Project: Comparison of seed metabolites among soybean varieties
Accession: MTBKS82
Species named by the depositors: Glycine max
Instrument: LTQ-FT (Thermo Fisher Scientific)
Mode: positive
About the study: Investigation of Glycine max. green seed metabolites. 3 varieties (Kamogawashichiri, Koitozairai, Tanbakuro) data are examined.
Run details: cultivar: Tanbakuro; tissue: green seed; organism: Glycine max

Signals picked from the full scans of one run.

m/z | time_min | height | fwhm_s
1141.660 | 15.19 | 1.2e3 | 86
541.281 | 15.19 | 1.2e3 | 76
811.920 | 15.28 | 1.5e3 | 65
304.637 | 15.28 | 8.4e2 | 105
434.153 | 15.32 | 1.6e3 | 11
551.352 | 15.37 | 2.2e3 | 48
810.897 | 15.42 | 1.2e3 | 94
198.185 | 15.42 | 8.0e2 | 31
1146.757 | 15.47 | 1.5e3 | 36
304.641 | 15.47 | 8.9e2 | 63
236.185 | 15.51 | 1.0e3 | 23
810.828 | 15.61 | 9.8e2 | 50
1102.537 | 15.66 | 7.7e2 | 47
1118.813 | 15.70 | 1.5e3 | 135
786.165 | 15.70 | 1.0e3 | 20
414.198 | 15.75 | 4.4e3 | 11
397.170 | 15.75 | 4.2e3 | 11
268.082 | 15.80 | 1.4e3 | 11
540.613 | 15.85 | 1.8e3 | 78
739.210 | 15.89 | 1.7e3 | 11
1118.775 | 15.89 | 1.5e3 | 59
739.226 | 15.89 | 1.4e3 | 20
406.153 | 15.94 | 1.3e3 | 8
810.393 | 15.94 | 1.0e3 | 90
405.176 | 15.98 | 2.7e3 | 11
422.202 | 15.98 | 2.5e3 | 13
236.184 | 15.98 | 1.5e3 | 44
1104.710 | 15.98 | 9.9e2 | 30
469.354 | 16.03 | 1.7e3 | 89
376.019 | 16.03 | 1.3e3 | 39
810.326 | 16.03 | 9.7e2 | 170
445.238 | 16.07 | 3.5e3 | 10
445.202 | 16.07 | 3.5e3 | 13
445.244 | 16.07 | 2.2e3 | 10
378.016 | 16.07 | 1.3e3 | 11
516.267 | 16.12 | 3.7e3 | 8
540.947 | 16.12 | 1.9e3 | 44
1119.692 | 16.12 | 1.2e3 | 164
378.029 | 16.12 | 1.1e3 | 115
1147.757 | 16.12 | 9.1e2 | 30
376.019 | 16.16 | 1.4e3 | 21
611.287 | 16.16 | 1.1e3 | 74
1123.678 | 16.21 | 2.2e3 | 64
376.032 | 16.21 | 1.1e3 | 246
306.170 | 16.25 | 4.0e3 | 13
445.194 | 16.25 | 2.5e3 | 11
445.188 | 16.25 | 1.7e3 | 13
236.184 | 16.30 | 1.0e3 | 24
102.547 | 16.33 | 2.0e3 | 9
609.267 | 16.33 | 1.8e3 | 161
810.962 | 16.33 | 1.4e3 | 87
1101.576 | 16.33 | 9.9e2 | 45
811.351 | 16.33 | 8.1e2 | 29
102.548 | 16.37 | 4.0e3 | 9
246.126 | 16.37 | 3.4e3 | 11
561.172 | 16.37 | 3.0e3 | 11
102.548 | 16.37 | 2.0e3 | 11
609.227 | 16.37 | 1.4e3 | 13
380.038 | 16.37 | 1.4e3 | 171
626.280 | 16.37 | 1.3e3 | 108
376.052 | 16.37 | 1.1e3 | 21
380.022 | 16.37 | 1.0e3 | 39
409.199 | 16.41 | 4.7e3 | 8
625.225 | 16.41 | 3.4e3 | 11
205.090 | 16.41 | 2.4e3 | 11
810.942 | 16.41 | 1.7e3 | 65
1102.784 | 16.41 | 1.6e3 | 20
810.394 | 16.41 | 1.5e3 | 76
378.045 | 16.41 | 1.5e3 | 41
304.634 | 16.41 | 1.4e3 | 83
1101.535 | 16.41 | 1.4e3 | 47
609.242 | 16.41 | 1.3e3 | 31
102.548 | 16.44 | 2.5e3 | 9
379.039 | 16.44 | 2.2e3 | 140
648.208 | 16.51 | 3.0e3 | 28
610.170 | 16.55 | 1.7e3 | 9
449.112 | 16.59 | 4.8e3 | 15
449.094 | 16.59 | 2.8e3 | 17
449.081 | 16.59 | 2.4e3 | 14
469.354 | 16.59 | 1.9e3 | 20
449.088 | 16.59 | 1.8e3 | 17
378.016 | 16.59 | 1.4e3 | 33
565.155 | 16.63 | 4.8e3 | 10
565.200 | 16.63 | 4.6e3 | 10
565.133 | 16.63 | 2.5e3 | 10
1118.773 | 16.63 | 9.9e2 | 21
337.162 | 16.67 | 1.9e3 | 14
810.851 | 16.67 | 8.6e2 | 87
379.041 | 16.71 | 1.6e3 | 17
235.173 | 16.71 | 8.6e2 | 34
625.249 | 16.71 | 8.0e2 | 92
357.082 | 16.81 | 1.6e3 | 17
464.149 | 16.86 | 8.5e2 | 17
235.176 | 16.90 | 1.5e3 | 25
376.032 | 16.90 | 1.1e3 | 43
266.232 | 16.95 | 1.4e3 | 79
610.259 | 16.95 | 9.9e2 | 125
236.185 | 16.95 | 9.0e2 | 31
1147.759 | 16.95 | 7.9e2 | 56
526.150 | 17.00 | 1.7e3 | 11
1119.776 | 17.00 | 1.2e3 | 35
810.887 | 17.00 | 8.5e2 | 17
249.206 | 17.09 | 1.2e3 | 78
433.134 | 17.14 | 5.0e3 | 9
406.207 | 17.14 | 2.8e3 | 11
1123.704 | 17.14 | 9.4e2 | 31
408.223 | 17.19 | 3.4e3 | 14
540.947 | 17.19 | 1.8e3 | 71
378.016 | 17.19 | 1.7e3 | 48
1118.813 | 17.19 | 1.5e3 | 63
527.153 | 17.19 | 8.8e2 | 17
304.638 | 17.23 | 7.9e2 | 87
611.288 | 17.23 | 7.9e2 | 73
1146.757 | 17.38 | 1.4e3 | 54
1118.640 | 17.38 | 1.2e3 | 126
1139.612 | 17.38 | 1.1e3 | 25
1141.659 | 17.38 | 1.1e3 | 35
810.350 | 17.38 | 1.0e3 | 82
294.264 | 17.38 | 1.0e3 | 61
1118.689 | 17.42 | 1.8e3 | 100
406.172 | 17.42 | 1.7e3 | 11
1104.711 | 17.42 | 1.0e3 | 58
376.019 | 17.47 | 1.8e3 | 110
551.854 | 17.47 | 1.2e3 | 80
1121.736 | 17.47 | 9.6e2 | 11
378.029 | 17.52 | 1.0e3 | 68
810.326 | 17.52 | 9.1e2 | 132
236.184 | 17.56 | 1.6e3 | 73
406.184 | 17.56 | 1.6e3 | 8
1124.706 | 17.56 | 7.8e2 | 43
794.381 | 17.61 | 4.6e3 | 13
1119.818 | 17.61 | 1.0e3 | 83
748.318 | 17.65 | 4.8e3 | 13
867.214 | 17.65 | 1.6e3 | 18
360.132 | 17.65 | 1.3e3 | 13
198.185 | 17.65 | 1.1e3 | 30
361.147 | 17.70 | 2.4e3 | 13
360.149 | 17.70 | 2.1e3 | 16
360.136 | 17.70 | 2.1e3 | 12
540.613 | 17.70 | 1.5e3 | 76
198.185 | 17.74 | 1.3e3 | 15
405.197 | 17.77 | 9.9e2 | 40
289.569 | 17.81 | 3.5e3 | 18
627.156 | 17.81 | 2.5e3 | 11
579.198 | 17.81 | 1.3e3 | 11
289.561 | 17.81 | 1.2e3 | 9
1174.284 | 17.81 | 7.9e2 | 11
1174.320 | 17.85 | 5.0e3 | 11
289.576 | 17.85 | 1.9e3 | 11
290.071 | 17.85 | 1.9e3 | 11
378.016 | 17.85 | 1.5e3 | 29
289.579 | 17.85 | 8.2e2 | 11
580.143 | 17.89 | 5.1e3 | 16
376.032 | 17.89 | 1.4e3 | 30
304.641 | 17.89 | 9.9e2 | 53
377.042 | 17.93 | 1.1e3 | 18
227.130 | 17.96 | 3.1e3 | 9
389.174 | 17.96 | 2.5e3 | 9
1004.503 | 17.96 | 2.5e3 | 9
469.354 | 17.96 | 2.2e3 | 78
389.170 | 17.96 | 2.1e3 | 13
389.188 | 17.96 | 2.0e3 | 9
389.165 | 17.96 | 2.0e3 | 9
188.017 | 17.96 | 8.0e2 | 50
478.228 | 18.00 | 2.8e3 | 9
379.039 | 18.00 | 2.4e3 | 61
1124.681 | 18.00 | 2.2e3 | 11
227.121 | 18.00 | 1.6e3 | 9
1118.845 | 18.00 | 8.9e2 | 18
406.235 | 18.00 | 8.3e2 | 13
420.179 | 18.04 | 4.1e3 | 25
1118.774 | 18.04 | 1.5e3 | 25
1102.577 | 18.04 | 7.8e2 | 16
1494.719 | 18.07 | 1.4e3 | 46
918.156 | 18.11 | 1.6e3 | 9
377.041 | 18.11 | 1.4e3 | 50
810.392 | 18.11 | 1.2e3 | 25
919.214 | 18.11 | 1.2e3 | 17
451.063 | 18.11 | 1.1e3 | 14
449.088 | 18.11 | 1.0e3 | 9
294.264 | 18.11 | 1.0e3 | 20
452.113 | 18.15 | 4.9e3 | 14
225.560 | 18.15 | 4.7e3 | 11
901.187 | 18.15 | 3.7e3 | 9
469.134 | 18.15 | 3.7e3 | 11
901.274 | 18.15 | 3.6e3 | 9
289.071 | 18.15 | 3.5e3 | 11
225.562 | 18.15 | 3.5e3 | 11
452.135 | 18.15 | 3.4e3 | 14
1368.387 | 18.15 | 3.2e3 | 9
918.303 | 18.15 | 3.0e3 | 9
918.327 | 18.15 | 2.2e3 | 11
1059.397 | 18.15 | 1.9e3 | 16
225.564 | 18.15 | 1.3e3 | 11
449.119 | 18.15 | 1.2e3 | 14
225.554 | 18.15 | 1.2e3 | 14
198.185 | 18.15 | 9.6e2 | 38
918.185 | 18.19 | 2.0e3 | 9
858.340 | 18.22 | 3.2e3 | 10
391.196 | 18.22 | 2.4e3 | 12
